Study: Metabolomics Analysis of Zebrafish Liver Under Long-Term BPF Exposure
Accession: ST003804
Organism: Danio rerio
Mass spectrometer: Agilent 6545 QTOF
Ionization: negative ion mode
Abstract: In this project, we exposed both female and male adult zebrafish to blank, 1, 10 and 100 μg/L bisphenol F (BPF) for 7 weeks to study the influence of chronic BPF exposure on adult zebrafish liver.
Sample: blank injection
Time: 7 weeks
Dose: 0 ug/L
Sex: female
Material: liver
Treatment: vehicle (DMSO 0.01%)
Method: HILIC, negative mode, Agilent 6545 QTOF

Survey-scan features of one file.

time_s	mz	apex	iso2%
119	80.966	3.5e2	-
119	237.092	3.5e2	-
120	518.850	2.9e2	-
121	250.077	4.1e2	-
121	265.148	3.6e2	-
121	475.842	3.6e2	-
127	411.091	3.5e2	-
127	562.872	2.3e2	-
131	486.023	3.5e2	-
131	127.005	3.4e2	-
132	143.036	3.8e2	-
133	464.106	3.5e2	-
133	227.130	3.4e2	-
134	182.990	2.7e2	-
135	357.521	4.3e2	-
136	173.047	2.7e2	-
137	174.956	3.4e2	-
137	171.141	2.2e2	-
138	84.953	3.3e2	-
139	88.989	4.4e2	-
141	477.217	3.4e2	-
143	485.134	4.5e2	-
144	149.996	3.1e2	-
146	174.957	3.1e2	-
147	440.872	4.5e2	-
147	415.876	3.2e2	-
149	292.892	3.4e2	-
150	208.029	3.7e2	-
150	476.842	2.7e2	-
152	236.061	4.1e2	-
153	162.957	3.5e2	-
154	182.990	3.0e2	-
155	343.064	3.4e2	-
156	191.083	4.5e2	-
156	475.843	3.7e2	-
156	149.996	3.0e2	-
159	100.987	2.5e2	-
160	171.141	2.7e2	-
162	313.931	3.6e2	-
165	236.005	4.2e2	-
165	272.884	3.7e2	-
165	966.000	2.7e2	-
169	220.066	3.1e2	-
171	312.096	3.8e2	-
171	254.016	2.9e2	-
173	187.026	3.6e2	-
175	532.069	4.2e2	-
175	272.884	3.4e2	-
176	284.269	3.7e2	-
176	188.058	3.1e2	-
177	149.047	4.0e2	-
180	518.850	2.8e2	-
181	144.032	4.1e2	-
181	71.015	3.6e2	-
181	259.131	3.1e2	-
181	149.996	2.7e2	-
182	105.971	3.6e2	-
183	339.984	4.2e2	-
183	168.015	3.8e2	-
184	125.901	3.2e2	-
184	320.093	3.2e2	-
186	93.020	3.4e2	-
187	440.873	3.9e2	-
187	310.903	3.5e2	-
187	85.031	3.4e2	-
187	339.201	2.9e2	-
187	217.120	2.9e2	-
188	517.051	4.0e2	-
188	411.090	3.4e2	-
188	96.961	3.1e2	-
188	238.109	3.0e2	-
188	173.047	2.8e2	-
189	294.085	4.4e2	-
190	243.063	4.5e2	-
192	297.154	4.2e2	-
196	411.090	2.8e2	-
197	221.068	3.5e2	-
199	180.042	4.0e2	-
200	173.959	3.8e2	-
201	343.064	3.2e2	-
201	137.942	2.8e2	-
202	305.009	4.2e2	-
203	272.884	4.1e2	-
204	338.899	4.5e2	-
205	322.078	3.9e2	-
205	288.987	3.7e2	-
205	475.842	2.8e2	-
205	96.961	2.8e2	-
205	174.956	2.6e2	-
206	162.957	4.4e2	-
208	100.987	3.1e2	-
209	410.131	4.0e2	-
214	358.992	4.3e2	-
215	96.962	3.1e2	-
215	174.956	2.7e2	-
216	343.064	2.7e2	-
217	966.001	2.5e2	-
219	103.041	2.6e2	-
221	170.022	2.8e2	-
222	518.850	3.1e2	-
225	184.063	4.2e2	-
225	154.052	3.7e2	-
225	229.073	2.9e2	-
227	125.901	2.9e2	-
228	325.968	4.6e2	-
228	215.057	4.4e2	-
228	216.053	3.8e2	-
229	408.079	2.8e2	-
230	354.961	4.0e2	-
230	503.196	3.4e2	-
230	328.964	3.3e2	-
232	96.962	2.8e2	-
233	71.015	4.1e2	-
238	173.047	3.2e2	-
239	254.016	3.8e2	-
240	212.061	3.2e2	-
245	125.901	3.4e2	-
252	535.155	4.6e2	-
253	188.094	3.5e2	-
255	105.937	3.2e2	-
256	449.025	3.4e2	-
257	258.922	2.8e2	-
259	256.237	3.0e2	-
259	446.092	2.9e2	-
263	524.658	4.4e2	-
264	377.935	3.8e2	-
264	306.944	3.5e2	-
268	106.982	3.3e2	-
268	123.903	2.6e2	-
273	256.087	3.5e2	-
273	378.933	3.1e2	-
274	150.043	3.1e2	-
277	277.025	4.2e2	-
279	302.002	3.1e2	-
281	99.010	4.2e2	-
281	209.031	4.1e2	-
281	184.063	3.7e2	-
281	293.176	3.0e2	-
282	396.866	4.3e2	-
282	335.903	3.5e2	-
282	195.046	3.5e2	-
282	311.170	3.1e2	-
285	101.062	3.5e2	-
286	256.881	4.4e2	-
286	256.237	3.5e2	-
287	174.908	3.9e2	-
290	158.047	3.9e2	-
291	146.084	3.2e2	-
291	306.103	3.1e2	-
292	335.902	3.8e2	-
293	96.961	3.9e2	-
293	311.169	3.6e2	-
294	292.893	4.4e2	-
294	258.922	4.4e2	-
294	237.125	4.3e2	-
294	345.022	3.9e2	-
294	293.177	3.5e2	-
294	137.988	3.1e2	-
294	137.942	3.0e2	-
294	325.184	3.0e2	-
295	174.956	3.8e2	-
295	128.037	3.2e2	-
296	266.071	4.6e2	-
296	131.047	4.6e2	-
296	88.042	3.9e2	-
299	348.870	4.5e2	-
303	165.041	3.7e2	-
304	175.073	4.4e2	-
304	160.844	4.3e2	-
304	162.840	3.8e2	-
304	201.803	3.3e2	-
304	169.835	2.6e2	-
306	215.034	4.0e2	-
306	132.956	3.7e2	-
306	212.931	3.6e2	-
307	167.015	4.5e2	-
308	110.977	3.2e2	-
310	272.884	4.0e2	-
313	308.996	4.2e2	-
314	364.985	3.2e2	-
314	345.007	3.2e2	-
315	316.982	3.3e2	-
316	396.866	4.4e2	-
316	237.125	4.0e2	-
317	143.109	4.3e2	-
317	335.902	4.0e2	-
317	446.098	3.4e2	-
318	96.961	3.5e2	-
318	406.903	3.4e2	-
318	105.937	3.0e2	-
318	137.942	3.0e2	-
319	229.073	4.0e2	-
319	293.177	3.8e2	-
319	162.957	3.1e2	-
320	116.037	3.8e2	-
321	258.922	4.3e2	-
322	140.073	4.1e2	-
323	311.169	4.2e2	-
323	222.099	3.9e2	-
325	560.874	3.2e2	-
326	88.989	3.8e2	-
326	325.185	3.1e2	-
326	195.907	3.0e2	-
327	346.992	3.9e2	-
327	365.001	3.1e2	-
328	139.985	3.8e2	-
328	100.987	3.2e2	-
330	173.047	3.6e2	-
332	276.022	3.7e2	-
332	386.973	3.3e2	-
332	101.062	2.7e2	-
332	145.015	2.7e2	-
332	190.036	2.5e2	-
333	168.079	4.0e2	-
335	307.116	4.0e2	-
336	157.052	3.6e2	-
337	340.987	3.7e2	-
337	123.903	3.0e2	-
342	127.041	4.4e2	-
343	155.036	3.9e2	-
343	97.031	3.6e2	-
343	145.052	3.4e2	-
344	188.034	4.1e2	-
345	377.073	4.5e2	-
347	560.875	2.9e2	-
348	480.995	3.0e2	-
350	278.071	4.6e2	-
351	455.097	4.4e2	-
351	158.047	4.0e2	-
352	232.926	3.2e2	-
353	173.959	3.3e2	-
353	192.024	2.9e2	-
353	105.937	2.6e2	-
354	541.071	4.1e2	-
354	173.047	3.3e2	-
354	237.125	3.2e2	-
355	170.998	4.6e2	-
355	154.949	4.2e2	-
355	463.094	4.2e2	-
355	201.040	2.7e2	-
355	169.099	2.3e2	-
356	349.162	3.8e2	-
356	95.015	2.8e2	-
357	239.024	3.7e2	-
357	293.177	3.2e2	-
360	157.125	3.0e2	-
364	283.114	3.7e2	-
365	128.037	4.5e2	-
365	160.063	3.9e2	-
366	274.178	4.1e2	-
367	253.004	4.6e2	-
367	341.073	4.2e2	-
371	121.031	3.0e2	-
372	123.903	2.7e2	-
373	279.000	4.3e2	-
373	101.063	2.9e2	-
375	999.109	4.4e2	-
375	80.966	3.6e2	-
380	121.031	2.9e2	-
386	271.005	4.5e2	-
386	165.042	4.0e2	-
389	101.073	4.0e2	-
389	187.026	3.7e2	-
392	111.010	4.0e2	-
394	159.031	4.0e2	-
397	537.168	3.6e2	-
397	237.125	2.9e2	-
398	328.028	4.2e2	-
399	174.957	3.4e2	-
400	551.146	3.8e2	-
400	238.040	3.4e2	-
401	281.089	4.6e2	-
401	263.078	4.2e2	-
402	87.046	3.8e2	-
402	628.177	3.5e2	-
402	123.903	3.3e2	-
403	250.040	3.8e2	-
403	293.177	3.5e2	-
404	182.014	3.0e2	-
405	122.987	3.4e2	-
406	520.022	4.3e2	-
407	157.125	3.5e2	-
408	135.032	3.3e2	-
408	188.057	3.0e2	-
409	238.040	4.1e2	-
413	85.013	3.6e2	-
416	339.904	2.8e2	-
416	129.020	2.7e2	-
417	809.155	3.2e2	-
420	256.237	2.7e2	-
421	116.930	4.1e2	-
425	121.031	3.1e2	-
432	85.013	3.1e2	-
433	157.125	2.9e2	-
434	129.020	3.2e2	-
435	317.029	4.5e2	-
435	686.228	3.8e2	-
436	82.955	3.2e2	-
437	191.021	3.2e2	-
438	608.168	3.8e2	-
438	116.930	3.0e2	-
439	401.006	2.9e2	-
440	673.160	3.8e2	-
441	160.026	4.0e2	-
443	256.237	2.8e2	-
444	87.046	2.9e2	-
445	930.191	3.3e2	-
446	281.089	4.4e2	-
450	306.989	3.2e2	-
450	82.955	2.8e2	-
452	601.137	4.4e2	-
452	194.907	3.8e2	-
452	622.070	3.7e2	-
453	221.031	3.3e2	-
455	314.881	2.9e2	-
458	272.949	3.8e2	-
459	304.989	4.0e2	-
459	334.880	3.6e2	-
459	176.938	3.6e2	-
459	105.937	2.4e2	-
462	256.237	2.6e2	-
464	157.125	2.7e2	-
465	763.191	4.4e2	-
465	416.967	3.3e2	-
466	236.989	3.9e2	-
470	256.237	2.9e2	-
476	116.961	3.1e2	-
477	150.971	3.1e2	-
478	166.055	3.7e2	-
480	80.966	3.1e2	-
482	82.955	4.1e2	-
483	527.968	3.6e2	-
483	143.109	3.2e2	-
490	116.930	3.6e2	-
492	88.989	4.0e2	-
493	122.968	3.6e2	-
494	154.948	3.5e2	-
496	143.110	3.7e2	-
502	398.818	3.8e2	-
502	144.956	3.6e2	-
503	338.816	4.5e2	-
503	436.774	4.4e2	-
504	182.912	4.4e2	-
504	374.773	4.0e2	-
504	320.844	3.8e2	-
504	85.014	2.8e2	-
507	282.888	3.2e2	-
512	482.962	2.6e2	-
523	105.937	2.7e2	-
526	143.109	2.8e2	-
533	601.010	3.0e2	-
536	87.046	2.8e2	-
544	521.983	2.7e2	-
548	256.237	2.9e2	-
549	293.177	2.9e2	-
550	85.013	3.7e2	-
555	310.903	3.2e2	-
573	292.892	3.0e2	-
576	143.109	3.3e2	-
583	85.013	3.6e2	-
589	157.125	2.8e2	-
592	238.892	3.4e2	-
593	256.237	3.0e2	-
596	85.014	2.8e2	-
611	143.109	3.2e2	-
622	256.237	3.5e2	-
624	157.125	2.9e2	-
632	292.892	4.1e2	-
646	116.930	2.6e2	-
648	143.109	2.9e2	-
649	256.237	3.0e2	-
664	256.237	3.2e2	-
678	156.945	2.5e2	-
685	143.109	2.9e2	-
688	115.077	3.7e2	-
689	256.237	2.7e2	-
713	133.016	3.0e2	-
714	233.925	2.9e2	-
722	292.892	3.5e2	-
732	115.078	3.3e2	-
733	133.016	4.1e2	-
751	133.015	3.4e2	-
751	87.046	2.5e2	-
753	115.077	3.1e2	-
761	156.946	2.5e2	-
762	233.926	3.4e2	-
771	156.946	3.5e2	-
777	233.926	2.5e2	-
781	143.109	2.3e2	-
785	105.937	4.2e2	-
834	156.947	4.2e2	-
835	208.935	3.4e2	-
844	133.015	2.7e2	-
856	191.021	4.5e2	-
898	105.937	3.8e2	-
905	256.237	2.8e2	-
971	490.961	2.5e2	-
973	245.988	2.8e2	-
974	444.972	2.7e2	-
975	265.035	3.3e2	-
